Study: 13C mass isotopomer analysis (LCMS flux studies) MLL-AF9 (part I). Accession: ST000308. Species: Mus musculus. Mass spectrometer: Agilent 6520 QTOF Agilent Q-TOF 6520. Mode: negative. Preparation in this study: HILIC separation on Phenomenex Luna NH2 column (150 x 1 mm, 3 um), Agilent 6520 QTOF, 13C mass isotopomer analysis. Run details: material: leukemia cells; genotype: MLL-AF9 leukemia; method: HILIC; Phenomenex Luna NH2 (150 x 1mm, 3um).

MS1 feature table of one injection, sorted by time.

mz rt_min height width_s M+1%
241.118 7.15 3.5e3 10 -
144.102 7.15 2.0e3 9 -
822.584 7.15 2.0e3 16 -
173.115 7.15 1.4e3 9 -
407.157 7.15 1.4e3 17 -
227.198 7.15 1.2e3 12 -
677.529 7.17 2.4e3 11 -
720.495 7.17 1.7e3 72 -
181.069 7.17 1.6e3 31 -
331.102 7.17 1.3e3 28 -
821.559 7.18 4.2e3 55 -
289.057 7.18 2.4e3 24 -
844.584 7.18 2.3e3 68 -
801.554 7.18 1.2e3 21 -
443.235 7.20 2.1e3 39 -
303.055 7.20 1.8e3 7 -
423.091 7.20 1.4e3 31 -
406.158 7.22 2.4e3 47 -
347.089 7.23 1.4e3 28 -
838.628 7.23 1.2e3 34 -
271.098 7.25 2.8e3 44 -
214.144 7.25 1.7e3 14 -
265.126 7.25 1.6e3 12 -
141.016 7.25 1.1e3 97 -
806.509 7.27 3.3e3 23 53
257.924 7.27 1.6e3 23 -
251.101 7.27 1.4e3 9 -
750.548 7.28 3.0e3 88 -
890.622 7.28 2.5e3 117 -
221.092 7.28 1.6e3 11 -
864.566 7.30 3.9e3 88 -
466.152 7.30 1.7e3 27 -
347.092 7.30 1.7e3 10 -
425.203 7.30 1.3e3 24 -
756.523 7.30 1.2e3 11 -
697.174 7.33 1.7e3 197 -
523.106 7.33 1.2e3 12 -
820.631 7.35 3.2e3 45 64
677.537 7.35 2.5e3 43 -
822.598 7.35 1.9e3 26 -
801.566 7.35 1.4e3 84 -
751.549 7.37 1.7e3 90 -
699.496 7.37 1.3e3 42 -
749.533 7.38 3.4e3 101 -
401.049 7.38 1.4e3 25 -
678.454 7.40 2.8e3 31 -
311.167 7.40 1.4e3 41 -
271.154 7.40 1.1e3 18 -
882.574 7.42 3.1e3 22 45
907.586 7.42 2.5e3 22 -
316.114 7.43 3.1e3 38 -
558.465 7.43 1.9e3 47 -
231.132 7.43 1.3e3 14 -
642.589 7.45 1.2e3 28 -
581.507 7.47 1.4e3 63 -
359.113 7.47 1.3e3 8 -
662.542 7.48 2.7e3 84 -
908.590 7.48 1.5e3 25 -
286.975 7.48 1.3e3 15 -
891.594 7.50 2.9e3 16 55
79.957 7.50 1.9e3 18 -
678.547 7.50 1.4e3 160 -
401.042 7.50 1.2e3 6 -
827.594 7.52 1.9e3 91 -
815.557 7.52 1.2e3 21 -
599.500 7.53 2.7e3 92 -
805.553 7.53 1.9e3 21 -
183.962 7.53 1.8e3 21 -
869.579 7.53 1.2e3 28 -
227.104 7.55 1.5e3 37 -
699.508 7.55 1.3e3 6 64
580.504 7.57 2.9e3 90 -
841.571 7.57 2.1e3 21 -
871.681 7.57 1.9e3 46 -
597.528 7.58 2.4e3 77 -
854.592 7.58 1.3e3 17 -
130.992 7.58 1.2e3 67 -
826.593 7.60 3.8e3 78 -
227.200 7.60 1.2e3 15 -
578.498 7.62 4.4e3 85 -
586.524 7.62 1.2e3 8 -
873.564 7.63 1.6e3 14 -
536.503 7.63 1.3e3 79 -
811.528 7.63 1.2e3 10 -
347.092 7.65 1.5e3 18 -
671.623 7.65 1.1e3 19 -
657.565 7.67 2.3e3 67 -
872.683 7.67 1.1e3 40 -
577.493 7.68 3.8e3 77 -
742.534 7.68 1.5e3 50 -
873.450 7.70 1.4e3 30 -
756.528 7.70 1.3e3 18 -
388.131 7.70 1.2e3 27 -
187.106 7.72 2.5e3 53 -
727.528 7.72 2.5e3 71 -
850.640 7.72 2.0e3 57 -
132.012 7.73 1.8e3 24 -
261.133 7.73 1.7e3 24 -
579.501 7.75 2.4e3 83 -
844.570 7.75 2.0e3 55 -
388.135 7.75 1.5e3 9 -
401.049 7.75 1.5e3 10 -
829.574 7.77 2.6e3 47 -
723.510 7.80 1.9e3 68 -
257.925 7.80 1.9e3 20 -
582.510 7.82 1.9e3 84 -
756.508 7.82 1.5e3 10 -
679.462 7.82 1.2e3 16 -
144.869 7.83 1.4e3 37 -
251.102 7.85 1.7e3 29 -
401.045 7.85 1.2e3 7 -
766.540 7.87 2.6e3 66 -
465.148 7.87 2.5e3 14 -
443.236 7.88 2.0e3 10 -
767.554 7.88 1.8e3 76 -
822.583 7.90 2.1e3 17 -
808.528 7.92 2.9e3 53 -
320.124 7.93 3.5e3 30 24
756.527 7.93 1.6e3 12 -
703.527 7.93 1.3e3 36 -
821.562 7.97 3.7e3 32 -
830.573 7.97 2.8e3 71 62
171.139 7.97 1.2e3 8 -
215.032 7.97 1.2e3 43 -
466.148 7.98 1.1e3 9 -
198.954 8.00 3.5e3 33 -
336.898 8.00 2.3e3 32 -
852.605 8.00 1.9e3 87 -
288.909 8.00 1.4e3 36 -
210.931 8.02 2.7e3 38 -
674.485 8.02 2.0e3 71 -
619.435 8.03 2.6e3 89 -
331.101 8.03 2.0e3 36 -
822.594 8.03 1.9e3 7 -
330.087 8.03 1.5e3 6 -
330.919 8.05 3.1e3 31 -
688.606 8.05 1.3e3 20 -
214.913 8.05 1.2e3 28 -
311.911 8.05 1.2e3 17 -
864.583 8.07 2.2e3 13 -
823.576 8.07 1.2e3 19 72
312.907 8.08 4.0e3 38 29
286.912 8.08 3.6e3 39 -
702.526 8.08 2.2e3 79 -
259.920 8.10 2.0e3 49 -
276.932 8.10 1.5e3 40 -
332.917 8.10 1.5e3 32 -
853.595 8.10 1.5e3 69 -
260.918 8.10 1.3e3 35 -
257.924 8.12 2.6e3 34 -
329.093 8.12 2.5e3 78 -
395.273 8.12 2.4e3 57 -
718.459 8.12 2.3e3 40 59
850.626 8.12 2.2e3 33 -
657.555 8.12 1.8e3 22 -
234.923 8.12 1.6e3 43 -
233.923 8.12 1.5e3 42 -
699.497 8.12 1.4e3 39 -
832.630 8.12 1.2e3 10 -
675.489 8.13 3.8e3 97 -
645.452 8.13 1.7e3 90 -
734.508 8.13 1.4e3 13 -
136.936 8.13 1.3e3 47 -
293.174 8.13 1.1e3 13 -
785.517 8.15 3.9e3 37 36
631.507 8.15 3.4e3 92 41
878.603 8.15 1.7e3 71 -
756.541 8.15 1.4e3 41 -
317.096 8.15 1.3e3 10 -
144.867 8.15 1.3e3 20 -
849.621 8.17 3.9e3 20 -
633.495 8.17 3.4e3 73 -
677.463 8.17 3.1e3 76 -
154.946 8.17 2.5e3 44 -
314.905 8.17 1.9e3 38 -
687.602 8.17 1.7e3 39 -
816.557 8.17 1.4e3 9 -
796.541 8.17 1.3e3 4 -
678.456 8.18 2.6e3 47 -
729.548 8.18 1.3e3 35 -
678.540 8.18 1.2e3 13 -
673.482 8.20 4.4e3 88 -
733.495 8.20 3.7e3 13 -
913.577 8.20 1.6e3 31 70
649.476 8.20 1.4e3 70 -
370.243 8.20 1.3e3 63 -
701.513 8.22 4.0e3 221 -
820.606 8.22 2.0e3 12 -
388.130 8.22 1.8e3 52 -
302.035 8.22 1.7e3 8 -
171.137 8.22 1.4e3 40 -
671.468 8.22 1.4e3 40 -
879.594 8.23 1.2e3 34 -
677.535 8.25 2.0e3 40 -
269.978 8.25 1.5e3 22 -
392.960 8.25 1.3e3 16 -
796.532 8.25 1.3e3 10 -
703.523 8.25 1.2e3 37 -
761.528 8.25 1.1e3 10 -
760.505 8.28 4.0e3 34 -
